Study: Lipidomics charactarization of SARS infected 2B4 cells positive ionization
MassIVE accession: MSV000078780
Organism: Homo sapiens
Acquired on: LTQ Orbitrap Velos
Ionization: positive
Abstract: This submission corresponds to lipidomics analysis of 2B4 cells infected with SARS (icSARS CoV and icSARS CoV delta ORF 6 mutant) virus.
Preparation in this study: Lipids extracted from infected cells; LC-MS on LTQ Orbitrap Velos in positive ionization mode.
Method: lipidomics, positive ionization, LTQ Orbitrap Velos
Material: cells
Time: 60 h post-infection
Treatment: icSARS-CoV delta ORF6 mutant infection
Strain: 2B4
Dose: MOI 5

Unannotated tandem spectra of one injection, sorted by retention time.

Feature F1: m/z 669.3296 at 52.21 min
277.2864 6
283.3279 3
295.2127 65
311.2727 2
339.9529 22
595.2993 2
612.6199 2
613.4542 12
650.7173 22
652.0707 100

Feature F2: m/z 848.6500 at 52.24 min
184.0125 100
184.9896 2
526.4159 3
549.5578 4
575.5524 2
580.4881 3
663.6439 8
707.6238 88
788.6147 12
789.6091 9

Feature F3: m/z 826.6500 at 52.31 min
184.0199 100
185.0063 22
185.9994 5
627.5572 39
641.6706 3
685.6517 6
766.6406 4
767.6349 5
783.5492 4
808.5603 3

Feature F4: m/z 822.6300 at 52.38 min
184.0249 100
184.9817 5
508.4483 2
551.5828 2
554.4041 6
637.5862 2
681.6132 80
762.5910 3
763.6010 15
764.6507 2

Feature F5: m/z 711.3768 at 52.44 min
319.3199 19
337.3176 100
339.9851 23
564.6124 2
565.5668 1
575.5580 1
587.7009 1
655.4944 5
692.7527 1
694.2836 75

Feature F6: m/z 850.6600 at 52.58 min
184.0099 100
184.9620 13
186.0608 2
551.5474 3
577.5278 5
651.5596 6
667.6993 2
709.6623 13
719.7130 2
791.5626 2

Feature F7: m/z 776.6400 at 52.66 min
184.0083 100
184.9925 25
185.9974 9
385.2531 17
387.2642 2
390.2499 6
392.3021 50
591.5568 2
733.5484 5
758.5731 9

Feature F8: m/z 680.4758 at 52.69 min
184.0198 4
556.4720 2
567.4317 3
568.3815 8
623.4769 23
624.4639 100
625.5145 2
661.9010 2
662.6158 11
663.5709 7

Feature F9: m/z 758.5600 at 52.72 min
184.0218 100
368.3104 5
390.2706 11
391.2520 16
392.2540 9
419.2919 6
420.3278 4
596.6163 14
617.5768 9
740.6340 7

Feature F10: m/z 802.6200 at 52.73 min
184.0265 100
185.0192 12
186.0316 2
414.3320 1
418.3795 2
603.6602 1
661.5827 2
679.6420 1
759.5676 12
784.8012 1

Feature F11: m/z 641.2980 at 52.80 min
267.1830 48
307.2691 4
308.2679 5
309.2472 3
339.9252 16
355.2954 7
584.4365 11
585.4332 28
622.6293 39
624.0114 100

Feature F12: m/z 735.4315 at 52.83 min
184.0201 88
185.0108 19
321.9833 23
361.3715 12
362.3613 38
379.3971 35
380.3660 100
611.5452 9
718.4861 10
719.4087 60

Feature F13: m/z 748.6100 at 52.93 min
184.0193 100
185.0143 7
186.0504 2
364.2570 10
385.2552 4
510.4462 1
606.6221 2
607.5977 13
730.6150 2

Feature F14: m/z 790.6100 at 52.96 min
183.9928 74
184.9890 16
186.0022 6
406.2587 2
605.5528 100
606.2292 3
649.5179 17
731.5089 3
747.5110 3

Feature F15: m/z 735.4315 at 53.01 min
184.0402 33
185.0473 3
263.2238 1
265.2195 2
277.2610 1
321.9926 22
361.3578 36
379.3839 100
396.4378 1
718.3347 47

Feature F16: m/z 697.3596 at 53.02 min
305.2751 16
323.2860 100
324.0775 1
339.9926 25
585.4892 2
641.4910 17
678.0757 1
680.2600 93
680.9590 2

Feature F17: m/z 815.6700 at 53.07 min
184.0127 100
185.0015 20
186.0383 6
630.5928 6
756.5356 2
796.7301 5
797.7385 20

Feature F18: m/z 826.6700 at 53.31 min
184.0312 100
184.9734 10
185.9568 2
627.5781 29
641.6200 2
685.6674 7
766.6501 2
767.6691 2
783.6569 2
808.6813 8

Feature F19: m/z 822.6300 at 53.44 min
184.0011 100
184.9815 4
526.3282 4
637.5526 3
639.5521 2
681.6184 86
762.6003 3
763.5654 30
764.6409 2
822.6325 7

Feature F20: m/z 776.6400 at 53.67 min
184.0156 100
185.0144 27
186.0126 9
385.2658 5
390.2522 2
392.2816 14
511.3898 1
591.6701 1
652.6376 17
758.6526 2

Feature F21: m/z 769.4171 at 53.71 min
184.0064 33
392.2272 5
393.2937 3
395.3685 52
627.5705 10
628.5676 55
709.5352 16
710.5389 9
725.5225 3
752.3644 100

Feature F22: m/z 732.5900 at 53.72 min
183.9991 39
339.2763 6
340.2716 9
341.2856 6
392.2845 23
393.2996 40
394.2982 24
591.5931 100
592.1949 4
714.6157 14

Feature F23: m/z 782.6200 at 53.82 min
390.2991 8
420.3514 14
421.3529 21
422.3495 12
602.6196 100
604.6290 10
620.6215 44
641.6229 12
723.5386 14
764.6246 8

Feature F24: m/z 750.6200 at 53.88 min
184.0374 100
185.0261 29
186.0177 11
361.3664 2
364.2519 12
387.2723 5
390.2876 7
392.3095 3
609.5140 2
732.5678 5

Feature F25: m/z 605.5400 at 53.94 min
135.0177 8
247.2057 23
265.2108 100
266.2214 27
267.2135 38
321.2473 20
341.3330 9
531.5569 20
549.5034 12
587.5626 14

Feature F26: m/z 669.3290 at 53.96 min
277.2958 6
283.1808 5
295.2338 60
311.3692 4
339.9762 18
545.6227 3
612.5743 5
613.5135 12
650.6801 29
652.0991 100

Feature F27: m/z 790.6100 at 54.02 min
184.0170 24
185.0148 6
186.0123 2
406.3827 1
605.5679 100
606.2509 4
649.5488 10
731.6050 2
747.5220 1

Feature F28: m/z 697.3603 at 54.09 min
151.1898 2
305.2992 18
323.2900 100
340.0032 20
641.6363 4
678.3379 1
680.2694 87

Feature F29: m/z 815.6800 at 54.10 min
184.0213 100
185.0141 22
186.0295 8
629.6899 1
630.5721 7
757.6328 1
796.6763 3
797.7202 24

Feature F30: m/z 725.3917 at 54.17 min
333.3379 25
340.0001 19
351.3376 100
361.2767 3
362.2408 4
364.2633 13
365.2668 11
666.4792 3
707.7322 11
708.4077 52
